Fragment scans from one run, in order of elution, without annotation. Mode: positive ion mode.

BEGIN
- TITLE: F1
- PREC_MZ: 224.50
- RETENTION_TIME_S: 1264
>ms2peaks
119.0861	17
121.0287	23
133.0989	19
141.0038	17
149.0239	100
150.0278	17
159.0655	26
177.1277	21
205.1605	78
206.1662	17
207.1665	24
217.1053	25
219.1766	34
220.1818	34
END

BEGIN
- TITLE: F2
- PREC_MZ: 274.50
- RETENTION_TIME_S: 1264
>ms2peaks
57.0698	3
71.0863	2
121.0283	3
149.0232	100
150.0261	11
201.0475	3
205.0860	7
251.0492	1
253.2143	1
254.2509	3
256.2992	4
263.2356	2
269.2532	2
270.2775	4
END

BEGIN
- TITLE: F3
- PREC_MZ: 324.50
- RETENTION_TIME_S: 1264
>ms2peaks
119.0870	29
131.0856	68
133.1010	61
135.1171	36
143.0866	39
145.1012	43
147.0811	31
151.1007	29
159.1177	59
173.1345	45
277.2201	36
304.2998	63
311.2393	100
319.2702	51
END

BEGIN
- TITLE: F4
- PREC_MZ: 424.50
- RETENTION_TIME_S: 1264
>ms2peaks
129.0169	6
185.0810	7
273.0697	7
277.2159	13
367.2945	8
387.3072	5
395.2949	10
401.2567	5
405.3186	5
411.2910	5
413.3047	100
414.3095	34
415.3019	11
421.3499	5
END

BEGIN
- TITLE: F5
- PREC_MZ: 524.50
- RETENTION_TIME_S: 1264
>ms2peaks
149.0572	30
184.0730	100
281.0492	76
419.3476	45
475.4141	58
503.1057	24
503.3314	26
506.3564	30
507.3394	34
510.3879	39
519.1412	25
520.3437	27
522.3671	25
522.5920	25
END

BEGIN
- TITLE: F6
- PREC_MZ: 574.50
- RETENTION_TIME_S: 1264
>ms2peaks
104.1050	19
184.0712	39
550.6271	100
551.6339	39
552.4033	52
553.4050	21
562.3274	77
562.4230	49
563.3315	28
563.4170	39
564.4100	23
569.4321	46
570.4496	54
571.4456	23
END

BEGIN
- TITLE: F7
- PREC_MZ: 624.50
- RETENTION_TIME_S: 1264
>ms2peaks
184.0734	22
355.0700	25
355.1396	11
356.0727	9
415.2492	20
606.4485	100
607.4485	42
608.4487	14
609.4528	11
610.1810	38
611.1843	21
612.1812	18
614.4852	45
615.4835	16
END

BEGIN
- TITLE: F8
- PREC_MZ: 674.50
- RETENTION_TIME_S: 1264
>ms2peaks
184.0741	22
339.1719	11
355.1430	16
429.0904	12
459.2842	18
653.4350	31
654.4420	15
655.3646	13
658.5146	100
659.5096	45
663.4498	23
664.4359	16
665.4479	15
670.4721	14
END

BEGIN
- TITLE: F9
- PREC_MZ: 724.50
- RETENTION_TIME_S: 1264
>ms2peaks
184.0738	100
185.0775	12
503.3021	7
701.5752	10
702.5380	37
703.5724	71
704.5767	43
705.5765	14
706.5402	7
716.5608	6
717.5885	6
718.5825	4
719.5706	10
720.5797	6
END

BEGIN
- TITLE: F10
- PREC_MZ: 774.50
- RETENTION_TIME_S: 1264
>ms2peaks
184.0726	55
185.0749	7
756.5548	44
757.5582	22
758.5715	22
759.5685	12
760.5875	100
761.5908	52
762.5902	17
767.5411	17
768.5735	22
769.5725	13
770.5695	11
772.5803	9
END

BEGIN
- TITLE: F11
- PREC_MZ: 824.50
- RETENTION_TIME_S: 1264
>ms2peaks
184.0725	34
785.4470	8
802.5336	6
804.5485	7
806.5709	100
807.5740	66
808.5800	28
809.5891	9
810.6009	38
811.6104	23
812.6122	17
818.5151	8
820.5253	12
822.5449	12
END

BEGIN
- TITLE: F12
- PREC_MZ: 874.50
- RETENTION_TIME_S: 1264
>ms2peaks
599.5052	100
600.5096	57
850.5654	80
851.5680	40
852.5312	25
854.5801	42
855.5516	51
856.5540	39
858.5375	38
859.5409	39
861.5592	26
868.5505	34
870.5488	34
872.5577	50
END

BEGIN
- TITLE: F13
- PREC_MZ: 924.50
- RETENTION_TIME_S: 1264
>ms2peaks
625.5199	45
626.5203	25
627.5366	100
628.5321	51
798.5503	22
844.5363	18
846.5297	20
887.5574	22
902.5004	26
906.2635	23
906.4952	30
909.5566	21
919.4623	23
921.4927	22
END

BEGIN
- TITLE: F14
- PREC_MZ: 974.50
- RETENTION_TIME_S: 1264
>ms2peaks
825.5527	45
844.5278	46
845.5364	69
918.1689	40
956.1515	75
958.1622	59
960.5992	41
962.6833	47
963.4667	55
963.5125	41
964.6879	68
965.5128	69
966.6755	100
971.5335	45
END

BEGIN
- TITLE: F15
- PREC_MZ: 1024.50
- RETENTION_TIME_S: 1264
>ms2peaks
798.5313	82
799.5293	71
820.5012	49
824.5720	46
848.5396	42
940.1721	49
1003.6349	54
1009.6120	79
1010.4486	41
1011.6601	41
1014.4186	44
1017.5413	41
1019.5540	46
1021.3950	100
END

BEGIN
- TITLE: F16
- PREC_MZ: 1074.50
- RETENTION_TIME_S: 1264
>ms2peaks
741.5309	56
798.5449	100
844.5360	60
1053.6077	43
1055.7080	55
1058.3899	55
1058.6543	43
1060.6359	43
1062.6943	48
1068.4957	43
1068.6877	63
1069.7367	72
1070.7144	48
1071.8076	56
END

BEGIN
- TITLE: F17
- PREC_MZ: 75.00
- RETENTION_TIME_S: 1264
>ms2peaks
50.0170	2
51.0223	3
52.0196	3
53.0013	15
53.0379	7
58.8668	3
59.0482	100
60.0508	7
61.0304	7
63.0238	3
65.0371	4
69.0450	9
70.0628	3
72.0797	3
END

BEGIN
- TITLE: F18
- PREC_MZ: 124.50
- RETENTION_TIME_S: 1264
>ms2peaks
58.0656	49
59.0500	91
59.0731	19
65.0396	52
72.0820	18
73.0652	25
77.0399	30
79.0535	15
89.0614	13
93.0602	12
114.0927	12
118.0876	100
121.0322	37
122.0960	16
END

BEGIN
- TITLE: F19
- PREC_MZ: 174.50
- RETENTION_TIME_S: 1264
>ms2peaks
57.0706	9
93.0717	10
112.8957	8
117.0703	8
135.0468	15
142.0732	10
149.0260	36
158.0990	14
158.1559	100
159.1591	14
162.1242	8
163.0418	8
167.0928	8
170.0970	11
END

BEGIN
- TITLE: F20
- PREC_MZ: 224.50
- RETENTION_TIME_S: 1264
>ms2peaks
57.0712	18
129.0724	20
145.1033	24
149.0244	94
159.0672	28
177.0549	23
201.1300	17
203.1442	17
205.1619	100
206.1578	17
217.1051	28
219.1777	35
220.1846	52
221.0925	18
END

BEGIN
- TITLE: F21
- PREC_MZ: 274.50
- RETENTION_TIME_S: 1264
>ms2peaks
57.0691	3
121.0271	4
149.0219	100
150.0257	13
201.0444	3
205.0847	8
253.2147	2
254.2410	3
255.1756	2
256.2994	7
258.1087	2
267.1797	2
268.2661	2
270.2773	4
END

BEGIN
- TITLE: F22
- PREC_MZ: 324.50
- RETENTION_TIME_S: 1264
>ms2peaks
91.0531	28
112.8947	33
131.0830	40
133.0984	48
145.0993	41
147.0797	28
159.1147	46
199.1550	36
277.2141	34
304.2984	45
305.1243	51
311.2369	100
312.2430	29
319.2661	52
END

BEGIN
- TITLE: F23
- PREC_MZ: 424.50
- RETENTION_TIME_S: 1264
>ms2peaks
129.0165	6
185.0817	9
273.0670	11
277.2150	12
367.3025	8
387.3137	5
395.2940	9
407.3381	5
413.2224	7
413.3042	100
414.2279	6
414.3091	34
415.2893	14
421.2664	6
END

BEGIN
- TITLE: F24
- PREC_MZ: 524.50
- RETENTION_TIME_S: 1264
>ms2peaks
104.1062	25
149.0579	30
184.0717	100
281.0497	68
282.0501	25
419.3499	41
475.4111	48
503.1068	22
503.3260	25
506.3534	37
507.3401	27
508.3744	30
510.3861	34
519.1455	29
END

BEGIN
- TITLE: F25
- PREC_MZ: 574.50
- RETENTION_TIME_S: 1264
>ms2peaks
184.0732	57
371.2256	22
550.6272	98
551.6297	47
552.3937	45
553.4097	26
562.3254	100
562.4175	75
563.3271	53
564.3912	28
567.3394	25
569.4246	68
570.4480	91
571.4503	30
END

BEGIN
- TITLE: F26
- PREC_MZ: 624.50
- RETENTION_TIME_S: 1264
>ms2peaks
184.0733	19
355.0681	18
355.1428	10
415.2542	14
606.4506	100
607.2426	9
607.4557	47
608.4615	10
610.1896	36
611.1854	19
611.3651	11
612.1830	13
614.4846	43
615.4888	18
END

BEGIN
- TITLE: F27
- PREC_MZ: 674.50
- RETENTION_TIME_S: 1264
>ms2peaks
184.0742	18
305.1301	10
355.1442	9
429.0883	14
459.2820	25
653.4399	32
654.4470	21
655.3654	10
658.5128	100
659.5082	40
660.5122	12
663.4391	25
664.4637	14
665.4401	13
END

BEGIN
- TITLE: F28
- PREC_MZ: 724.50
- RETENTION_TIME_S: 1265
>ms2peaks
184.0734	100
185.0761	11
503.3013	6
682.4594	5
701.5581	10
702.5378	35
703.5710	80
704.5738	41
705.5721	19
706.5303	7
715.5773	7
717.5839	7
719.5632	8
720.5676	5
END

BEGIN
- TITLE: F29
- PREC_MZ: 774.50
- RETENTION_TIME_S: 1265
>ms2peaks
184.0720	53
185.0754	10
756.5552	41
757.5574	20
758.5660	26
759.5664	14
760.5840	100
761.5861	55
762.5896	18
767.5364	21
768.5804	20
769.5712	12
770.5667	12
772.5707	12
END

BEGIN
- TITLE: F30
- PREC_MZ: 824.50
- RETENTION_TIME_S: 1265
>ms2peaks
184.0728	31
804.5574	7
806.5658	100
807.5707	61
808.5757	26
809.5717	10
810.5965	38
811.6064	22
812.6145	14
813.6110	7
818.5082	8
820.5245	13
821.5267	7
822.5378	11
END

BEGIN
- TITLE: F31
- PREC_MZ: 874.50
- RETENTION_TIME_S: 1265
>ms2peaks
599.5041	100
600.5079	32
627.5318	21
850.5568	38
852.5593	23
853.5745	22
854.5753	30
855.5367	25
856.5075	31
857.5604	27
859.5189	45
860.5345	22
870.5394	33
872.5541	31
END

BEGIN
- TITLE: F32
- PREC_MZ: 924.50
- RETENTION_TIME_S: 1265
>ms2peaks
625.5204	60
627.5396	100
628.5443	62
799.5523	36
845.5480	37
900.5730	34
903.4812	34
904.5027	45
906.6163	36
908.5339	61
909.5568	45
919.4684	45
920.4822	34
921.4875	41
END

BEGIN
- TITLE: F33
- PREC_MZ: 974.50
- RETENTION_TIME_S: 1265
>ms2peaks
618.4432	49
741.5399	75
798.5531	53
844.5357	91
952.6019	58
954.4253	56
958.1689	73
960.1620	73
961.4213	88
961.7534	56
962.1617	51
964.7037	100
965.4860	93
972.1117	54
END

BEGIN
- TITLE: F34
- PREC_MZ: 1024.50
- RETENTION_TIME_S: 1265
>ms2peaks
644.4022	65
741.5339	58
767.5466	55
819.5259	64
824.5717	64
848.5685	78
958.1655	69
1003.4689	70
1005.6115	74
1012.3702	64
1012.5527	71
1012.7415	53
1020.3792	54
1020.6248	100
END

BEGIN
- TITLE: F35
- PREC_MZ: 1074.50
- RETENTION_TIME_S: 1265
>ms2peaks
767.5410	72
798.5506	87
799.5283	61
824.5897	62
844.5567	69
872.5657	63
1053.5787	61
1053.7117	69
1058.7740	100
1063.5425	62
1064.7322	89
1067.6489	70
1070.7598	97
1071.6010	70
END

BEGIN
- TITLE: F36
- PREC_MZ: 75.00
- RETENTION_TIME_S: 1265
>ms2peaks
51.0235	3
53.0019	22
53.0381	5
55.0546	5
58.0657	2
59.0485	100
60.0466	8
60.0793	5
61.0286	14
65.0355	5
69.0446	9
70.0646	4
72.0763	3
73.0583	3
END

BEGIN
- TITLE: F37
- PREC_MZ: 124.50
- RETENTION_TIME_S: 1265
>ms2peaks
55.0550	11
58.0677	20
59.0503	100
59.0727	19
65.0395	35
73.0651	22
77.0410	16
79.0569	10
93.0590	11
106.0680	11
107.0738	14
118.0874	78
121.0312	20
122.0970	12
END

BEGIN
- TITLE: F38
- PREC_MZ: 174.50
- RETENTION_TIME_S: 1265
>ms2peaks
102.0925	17
112.8964	11
128.0631	11
135.0434	21
149.0223	48
150.0293	21
152.1426	10
156.0903	13
158.1005	14
158.1543	100
159.1588	15
162.1122	15
163.0404	15
163.1264	11
END

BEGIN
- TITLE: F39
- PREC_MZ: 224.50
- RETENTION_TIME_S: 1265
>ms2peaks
69.0699	14
112.8944	18
129.0691	17
141.0002	15
145.0998	17
149.0224	100
155.0734	17
159.0641	29
177.0527	22
187.0977	14
205.1564	61
217.1074	33
219.1739	18
220.1846	21
END

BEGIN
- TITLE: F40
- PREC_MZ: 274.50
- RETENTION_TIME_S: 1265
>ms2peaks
57.0700	3
71.0864	1
121.0259	4
149.0244	100
150.0277	17
201.0446	2
205.0871	7
256.3055	4
257.1977	1
257.3065	1
263.1872	1
270.2822	3
270.3177	2
271.2842	2
END

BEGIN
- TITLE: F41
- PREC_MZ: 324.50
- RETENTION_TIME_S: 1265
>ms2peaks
112.8962	39
131.0869	55
133.1007	55
139.0042	40
145.1012	38
159.1165	66
173.1301	49
199.1482	42
277.2178	43
293.2337	45
304.3026	59
305.1287	77
311.2383	100
319.2708	92
END

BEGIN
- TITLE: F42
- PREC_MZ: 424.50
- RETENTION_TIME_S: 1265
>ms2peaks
129.0192	8
185.0806	10
259.1551	7
273.0662	16
277.2152	14
329.1652	7
367.3026	7
395.2942	10
413.2172	7
413.3056	100
414.2278	6
414.3113	39
415.2937	16
421.3546	6
END

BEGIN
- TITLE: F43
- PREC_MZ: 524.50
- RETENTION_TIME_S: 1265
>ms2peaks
104.1055	23
149.0596	29
184.0736	100
281.0522	70
419.3522	48
475.4113	42
503.1082	27
503.3358	26
506.3551	28
507.3221	22
510.3884	37
519.1395	39
522.3621	28
522.5921	22
END

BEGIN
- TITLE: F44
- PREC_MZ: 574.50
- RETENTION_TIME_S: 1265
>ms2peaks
184.0726	46
371.2297	27
550.6270	95
551.6287	32
552.4028	54
555.3177	24
562.3304	90
562.4194	68
563.3328	30
563.4274	28
564.3314	25
569.4301	60
570.4504	100
571.4521	43
END

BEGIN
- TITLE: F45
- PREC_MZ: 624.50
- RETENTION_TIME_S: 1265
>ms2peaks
184.0732	20
355.0688	19
356.0754	9
415.2532	17
604.4163	8
606.4514	100
607.4514	45
608.4523	8
609.4534	16
610.1837	32
611.1849	21
612.1805	18
614.4838	46
615.4847	18
END

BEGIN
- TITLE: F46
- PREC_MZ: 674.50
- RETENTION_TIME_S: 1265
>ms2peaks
184.0729	22
341.0121	13
429.0906	19
459.2824	23
653.4439	38
654.4545	18
658.5122	100
659.5156	45
660.5189	12
663.4348	32
664.4595	18
665.4379	12
666.4261	14
669.2292	9
END

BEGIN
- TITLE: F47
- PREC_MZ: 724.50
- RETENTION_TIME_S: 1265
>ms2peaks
184.0741	100
185.0787	10
503.3077	5
682.4661	4
701.5471	9
702.5390	32
703.5723	75
704.5759	37
705.5681	14
706.5486	9
715.5714	8
717.5872	9
718.5746	5
719.5671	10
END

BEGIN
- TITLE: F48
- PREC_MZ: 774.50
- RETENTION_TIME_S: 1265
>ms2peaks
184.0719	52
185.0749	8
756.5514	42
757.5515	21
758.5645	22
759.5673	12
760.5815	100
761.5853	51
762.5873	17
767.5402	15
768.5754	19
769.5739	15
770.5633	10
772.5687	10
END

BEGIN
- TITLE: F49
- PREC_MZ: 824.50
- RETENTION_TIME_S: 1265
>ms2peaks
184.0728	33
804.5584	6
806.5694	100
807.5726	63
808.5788	27
809.5859	10
810.6016	40
811.6054	21
812.6182	13
813.6140	5
818.5092	8
820.5285	9
821.5262	5
822.5349	9
END

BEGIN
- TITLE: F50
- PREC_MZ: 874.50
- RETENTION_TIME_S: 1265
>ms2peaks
599.4988	100
600.4987	45
627.5303	23
808.5715	27
850.5700	53
851.5638	20
854.5721	43
855.5416	32
856.5663	43
858.5814	24
859.5263	34
860.5295	22
868.5339	22
872.5515	39
END

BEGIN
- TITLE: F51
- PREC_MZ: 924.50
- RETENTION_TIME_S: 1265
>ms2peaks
625.5262	54
627.5304	100
844.5314	56
845.5156	55
870.2561	37
886.2305	42
887.5713	40
905.5140	40
906.5535	35
907.5244	84
908.5009	38
909.5886	36
922.6476	38
924.4975	56
END

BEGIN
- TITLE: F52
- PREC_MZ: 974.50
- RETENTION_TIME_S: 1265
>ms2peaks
798.5501	49
844.5323	71
902.2039	45
952.1551	46
955.5410	100
958.1608	52
960.4640	50
961.4431	72
962.5046	62
963.4839	82
964.7086	56
966.1791	66
966.7118	76
971.3330	49
END

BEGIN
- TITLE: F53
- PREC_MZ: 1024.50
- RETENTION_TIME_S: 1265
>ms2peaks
796.5289	62
798.5573	83
844.5394	69
845.5483	61
848.5771	70
935.4792	76
1001.5630	72
1008.1036	83
1012.6899	59
1017.5469	60
1017.7181	100
1018.6210	60
1019.3832	66
1021.5594	77
END

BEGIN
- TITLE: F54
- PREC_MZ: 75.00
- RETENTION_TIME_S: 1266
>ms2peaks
53.0008	16
53.0401	4
54.0003	2
58.0287	2
58.8659	1
59.0484	100
60.0455	6
60.0796	2
61.0280	8
61.0468	3
65.0372	2
69.0428	9
70.0638	3
72.0773	2
END

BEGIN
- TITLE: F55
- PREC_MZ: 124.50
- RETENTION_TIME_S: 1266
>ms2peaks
58.0662	20
59.0497	100
59.0732	19
65.0393	33
73.0649	17
77.0399	13
91.0558	18
93.0585	12
106.0650	12
109.0124	11
116.0683	13
118.0877	96
121.0279	21
122.0962	23
END

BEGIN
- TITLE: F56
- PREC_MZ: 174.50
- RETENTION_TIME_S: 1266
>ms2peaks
91.0546	9
93.0666	10
102.0893	16
112.8931	9
118.0831	14
135.0427	11
147.1075	9
149.0218	45
150.0285	9
152.1407	9
157.0937	10
158.1533	100
159.1586	10
170.0967	15
END

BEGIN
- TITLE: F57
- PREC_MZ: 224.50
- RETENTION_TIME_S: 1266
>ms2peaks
112.8934	17
145.1010	15
149.0226	100
158.0261	23
159.0632	30
173.0825	19
177.0565	16
177.1273	17
205.1583	79
207.1660	17
214.0876	18
217.1084	22
219.1744	33
220.1811	36
END

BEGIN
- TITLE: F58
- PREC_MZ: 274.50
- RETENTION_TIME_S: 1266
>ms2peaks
57.0701	3
112.8955	2
121.0280	4
133.1024	2
149.0244	100
150.0274	12
201.0475	2
205.0878	6
206.0893	1
251.2017	2
254.2485	2
256.3040	5
268.2654	1
270.2808	4
END

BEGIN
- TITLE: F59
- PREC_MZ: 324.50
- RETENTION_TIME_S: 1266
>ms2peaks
91.0553	29
112.8968	35
121.1044	29
131.0869	46
133.1012	39
139.0049	40
151.1029	35
159.1191	35
173.1348	30
277.2181	46
304.3009	40
305.1313	48
311.2402	100
319.2708	85
END

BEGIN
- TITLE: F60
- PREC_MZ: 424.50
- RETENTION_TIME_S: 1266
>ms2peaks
129.0172	10
185.0816	13
273.0659	21
277.2154	13
329.1601	9
367.3001	10
395.2967	11
405.3244	9
413.2258	8
413.3066	100
414.2343	10
414.3107	39
415.2857	21
421.2715	7
END

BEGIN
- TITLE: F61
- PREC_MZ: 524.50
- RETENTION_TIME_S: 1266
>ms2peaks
104.1086	23
149.0594	33
184.0741	100
281.0534	67
419.3502	50
475.4160	51
503.1112	23
503.3318	28
506.3616	39
507.3423	25
508.3815	26
510.3933	32
519.1454	29
522.6026	21
END

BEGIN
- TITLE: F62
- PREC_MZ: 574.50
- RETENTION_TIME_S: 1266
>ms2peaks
184.0722	39
305.1249	24
371.2263	44
550.6298	59
551.6286	48
552.4025	53
553.4133	27
562.3289	50
562.4187	67
563.3293	33
569.2856	22
569.4271	67
570.4499	100
571.4532	54
END

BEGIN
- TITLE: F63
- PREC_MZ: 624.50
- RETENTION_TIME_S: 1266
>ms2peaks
184.0731	21
355.0695	17
415.2563	15
588.4387	8
600.5093	9
606.4495	100
607.4534	37
608.4524	13
610.1863	28
611.1868	15
612.1824	17
614.4858	50
615.4902	21
619.4218	9
END

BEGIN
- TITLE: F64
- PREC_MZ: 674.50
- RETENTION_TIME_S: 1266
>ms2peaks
184.0733	24
429.0871	13
459.2790	27
653.4370	33
654.4446	14
658.5137	100
659.3892	13
659.5122	44
661.4288	12
663.4451	32
664.4530	14
665.4257	15
667.4417	10
670.4658	10
END

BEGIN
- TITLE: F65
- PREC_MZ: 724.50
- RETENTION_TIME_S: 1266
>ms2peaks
184.0734	100
185.0765	14
503.3045	7
682.4638	5
701.5668	6
702.5389	31
703.5740	83
704.5769	41
705.5773	14
706.5549	10
717.5771	7
718.5785	7
719.5655	10
720.5718	5
END

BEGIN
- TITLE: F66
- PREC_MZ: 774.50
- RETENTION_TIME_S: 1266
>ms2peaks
184.0720	55
185.0752	9
756.5511	44
757.5547	25
758.5671	24
759.5702	14
760.5847	100
761.5867	56
762.5926	18
767.5408	15
768.5787	20
769.5812	14
770.5781	12
772.5807	10
END

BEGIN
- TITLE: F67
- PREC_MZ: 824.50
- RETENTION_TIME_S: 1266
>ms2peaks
184.0722	32
804.5509	8
805.5554	6
806.5649	100
807.5683	61
808.5737	26
809.5784	8
810.5976	36
811.6027	22
812.6151	16
813.6050	8
818.5067	6
820.5260	12
822.5352	9
END

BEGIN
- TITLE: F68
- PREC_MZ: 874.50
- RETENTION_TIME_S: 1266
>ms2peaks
599.4983	100
600.5015	49
850.5664	56
851.5687	49
854.5696	21
855.5446	40
856.5566	43
857.5225	31
860.5504	41
861.6154	21
868.5259	26
870.5224	32
871.5676	21
872.5569	26
END

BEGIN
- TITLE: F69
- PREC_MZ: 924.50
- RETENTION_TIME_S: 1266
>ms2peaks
625.5223	61
627.5362	100
628.5472	46
844.5219	41
887.5697	34
902.5138	66
904.5481	43
907.5330	43
908.5297	43
909.5450	43
910.5534	35
919.4779	43
920.4935	65
921.4829	53
END

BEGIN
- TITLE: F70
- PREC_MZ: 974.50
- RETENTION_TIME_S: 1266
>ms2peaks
798.5456	40
844.5361	52
951.1245	34
958.1678	71
960.1622	75
960.4427	38
960.5377	37
961.4861	65
963.4540	100
964.7130	91
965.4833	56
966.3763	42
971.4271	49
972.3787	42
END

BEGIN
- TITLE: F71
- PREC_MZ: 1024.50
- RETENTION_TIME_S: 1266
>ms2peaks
562.3297	56
644.4451	64
798.5336	100
820.5381	70
1000.6663	90
1002.5117	96
1002.6511	55
1005.4756	62
1006.7029	56
1009.6521	59
1012.7590	50
1014.6466	74
1018.6918	100
1021.4262	56
END

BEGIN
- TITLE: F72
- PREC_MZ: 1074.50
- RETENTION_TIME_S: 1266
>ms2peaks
562.3373	57
796.5406	79
798.5413	78
799.5327	76
844.5189	66
845.5186	67
1056.7196	74
1058.5883	100
1060.6835	58
1064.7532	58
1067.2598	68
1068.6309	58
1070.7811	62
1072.6682	81
END

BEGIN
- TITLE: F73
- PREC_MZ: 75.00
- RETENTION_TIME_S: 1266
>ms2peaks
53.0012	15
53.0381	4
54.0059	3
55.0539	4
58.0290	2
58.8692	3
59.0478	100
60.0460	5
60.0778	3
61.0273	12
65.0380	3
69.0425	7
72.0794	3
73.0648	2
END

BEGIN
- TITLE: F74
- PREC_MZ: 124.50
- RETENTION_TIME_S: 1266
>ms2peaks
58.0273	11
58.0658	39
59.0485	96
59.0720	20
65.0384	37
67.0538	10
73.0649	10
77.0387	16
81.0674	12
91.0534	15
107.0514	10
118.0854	100
121.0275	23
122.0937	13
END

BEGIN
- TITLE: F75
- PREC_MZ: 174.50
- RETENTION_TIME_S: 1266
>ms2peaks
73.0641	12
93.0639	9
102.0911	12
135.0456	18
135.1003	12
149.0223	33
158.0957	11
158.1535	100
159.0701	13
162.1085	13
163.0401	9
163.1288	9
170.0977	12
171.1492	13
END

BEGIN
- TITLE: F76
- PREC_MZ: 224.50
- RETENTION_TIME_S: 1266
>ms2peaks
57.0693	15
112.8948	13
121.0286	14
133.1012	13
149.0242	100
159.0668	22
177.0579	14
177.1308	15
205.1594	70
207.0349	18
207.1712	14
217.1085	19
219.1745	21
220.1821	40
END

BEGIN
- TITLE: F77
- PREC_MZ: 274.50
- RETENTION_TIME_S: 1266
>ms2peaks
57.0701	3
121.0285	3
149.0243	100
150.0268	12
201.0482	3
205.0879	7
206.0937	1
253.2141	1
254.2504	2
255.1724	1
256.2993	4
258.1140	1
263.2190	1
270.2836	3
END

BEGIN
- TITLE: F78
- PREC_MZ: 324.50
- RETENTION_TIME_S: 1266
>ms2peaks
112.8937	40
119.0845	28
131.0836	45
133.0995	33
139.0018	45
151.0984	28
157.0107	30
159.1170	37
173.1303	29
277.2165	37
304.3014	40
305.1250	66
311.2331	76
319.2628	100
END

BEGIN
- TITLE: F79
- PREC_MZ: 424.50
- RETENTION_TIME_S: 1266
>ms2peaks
112.8944	7
129.0175	9
185.0795	13
259.1537	8
273.0671	22
277.2143	10
329.1567	7
395.2929	10
402.2959	6
413.3031	100
414.2277	13
414.3061	33
415.2951	18
421.2658	9
END

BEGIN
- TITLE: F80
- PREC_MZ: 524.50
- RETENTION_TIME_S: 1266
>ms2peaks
104.1067	28
149.0593	28
184.0735	100
281.0517	59
419.3529	39
475.4116	56
503.1090	25
503.3245	33
506.3640	23
508.3718	26
510.3827	37
519.1329	25
520.3394	38
522.3559	25
END

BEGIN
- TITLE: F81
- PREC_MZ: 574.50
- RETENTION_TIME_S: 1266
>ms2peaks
184.0730	33
305.1281	16
371.2278	36
550.6290	60
551.6324	31
552.3990	43
553.4039	29
562.3251	48
562.4245	35
563.3323	23
563.4280	18
569.4340	43
570.4564	100
571.4595	34
END

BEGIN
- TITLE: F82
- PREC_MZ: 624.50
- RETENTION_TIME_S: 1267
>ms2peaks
184.0717	17
355.0686	17
415.2538	16
588.4320	9
600.4877	8
606.4499	100
607.4514	36
608.4590	13
609.4471	8
610.1821	27
611.1802	21
612.1768	14
614.4836	44
615.4823	22
END

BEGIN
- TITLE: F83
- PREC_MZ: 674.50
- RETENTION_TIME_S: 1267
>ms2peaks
184.0697	19
429.0892	11
459.2739	23
653.4330	29
654.4371	10
655.3709	11
658.5092	100
659.5109	38
660.5118	14
661.4193	11
663.4416	27
664.4568	10
665.4337	13
671.4576	8
END

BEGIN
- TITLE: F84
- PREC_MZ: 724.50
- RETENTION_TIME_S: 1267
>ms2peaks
184.0736	100
185.0768	15
503.3075	5
682.4551	5
701.5528	7
702.5397	28
703.5729	71
704.5743	38
705.5781	14
706.5391	9
715.5708	5
717.5839	10
718.5726	7
719.5692	9
END

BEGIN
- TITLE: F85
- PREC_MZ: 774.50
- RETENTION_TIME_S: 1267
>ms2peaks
184.0722	51
185.0752	9
756.5531	45
757.5549	23
758.5695	26
759.5752	11
760.5853	100
761.5873	55
762.5918	17
767.5466	18
768.5746	20
769.5703	16
770.5811	13
772.5713	10
END

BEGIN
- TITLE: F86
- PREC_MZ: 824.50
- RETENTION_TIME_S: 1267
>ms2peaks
184.0726	31
785.4539	6
806.5693	100
807.5731	55
808.5823	23
809.5797	9
810.5999	36
811.6035	23
812.6183	14
813.6096	7
818.5065	7
820.5250	9
821.5286	6
822.5425	8
END

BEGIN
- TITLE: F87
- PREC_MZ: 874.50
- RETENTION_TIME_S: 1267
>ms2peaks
599.5009	100
600.5076	64
794.5225	22
799.5548	19
850.5726	66
854.5660	28
855.5472	23
856.5461	37
859.5439	38
860.4537	19
860.5551	20
870.5303	28
871.5384	38
872.5428	44
END

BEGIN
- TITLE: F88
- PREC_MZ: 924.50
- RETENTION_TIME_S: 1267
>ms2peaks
625.5179	31
627.5356	100
628.5398	36
844.5172	52
887.5631	26
902.5224	30
903.4926	29
904.4811	25
909.5384	49
910.5425	30
919.4917	64
920.4526	56
921.4901	26
924.5051	31
END

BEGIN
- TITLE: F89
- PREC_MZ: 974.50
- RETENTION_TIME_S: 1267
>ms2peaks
644.4097	91
741.5405	58
798.5339	58
820.5079	67
844.5289	90
845.5286	64
935.4842	67
951.5447	49
959.1594	49
960.1605	50
960.4927	61
962.1865	50
962.4756	54
963.4797	100
END

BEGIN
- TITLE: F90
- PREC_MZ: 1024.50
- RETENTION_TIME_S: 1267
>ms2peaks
741.5396	63
767.5257	100
794.4938	88
798.5357	74
844.5303	64
1001.0830	63
1004.5653	77
1005.4080	67
1008.3541	70
1008.5977	77
1013.3387	80
1013.4082	64
1022.3750	58
1022.6633	58
END

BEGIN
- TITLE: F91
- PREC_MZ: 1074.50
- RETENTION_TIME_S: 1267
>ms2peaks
798.5342	68
844.5062	78
848.5588	63
1053.3099	59
1053.4761	64
1057.7185	85
1063.6406	100
1065.6527	79
1068.6487	59
1070.3594	65
1070.6782	59
1070.8230	59
1071.6021	65
1072.7264	59
END

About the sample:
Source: Homo sapiens
Instrument: TripleTOF 5600+
Run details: material: serum; method: SWATH positive mode; clinical group: NASH without carcinoma
Data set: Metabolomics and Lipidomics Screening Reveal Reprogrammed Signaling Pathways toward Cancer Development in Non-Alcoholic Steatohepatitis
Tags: NASH, HCC, Cancer, Metabolomics
